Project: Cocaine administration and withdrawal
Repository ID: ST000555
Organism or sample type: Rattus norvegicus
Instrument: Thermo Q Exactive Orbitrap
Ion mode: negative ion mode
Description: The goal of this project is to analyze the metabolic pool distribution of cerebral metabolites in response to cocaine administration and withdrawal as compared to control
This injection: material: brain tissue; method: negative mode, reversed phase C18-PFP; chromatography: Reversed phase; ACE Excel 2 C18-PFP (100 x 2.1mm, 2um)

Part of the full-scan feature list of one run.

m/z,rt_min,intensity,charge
260.2,0.66,1.7e4,-
672.0,0.66,1.7e4,-
385.9,0.66,1.7e4,-
477.3,0.66,1.7e4,-
200.2,0.66,1.7e4,-
610.2,0.66,1.6e4,-
635.8,0.66,1.6e4,-
559.8,0.66,1.6e4,-
550.8,0.66,1.5e4,-
647.0,0.66,1.5e4,-
390.0,0.66,1.5e4,-
460.0,0.66,1.4e4,-
972.5,0.66,1.4e4,-
522.0,0.66,1.3e4,-
686.9,0.66,1.3e4,-
593.9,0.66,1.2e4,-
795.7,0.66,1.2e4,-
284.1,0.66,4.8e4,-
144.2,0.66,4.0e4,-
288.0,0.66,3.7e4,-
432.0,0.66,3.5e4,-
955.4,0.66,3.5e4,-
303.1,0.66,3.1e4,-
313.1,0.66,3.1e4,-
579.2,0.66,3.0e4,-
202.0,0.66,2.9e4,-
545.1,0.66,2.9e4,-
611.9,0.66,2.8e4,1
763.9,0.66,2.7e4,-
407.9,0.66,2.7e4,-
723.9,0.66,2.7e4,-
486.8,0.66,2.6e4,-
872.1,0.66,2.6e4,1
825.4,0.66,2.6e4,-
223.1,0.66,2.5e4,-
566.2,0.66,2.5e4,-
506.9,0.66,2.4e4,-
747.4,0.66,2.4e4,-
558.4,0.66,2.4e4,-
454.0,0.66,2.4e4,-
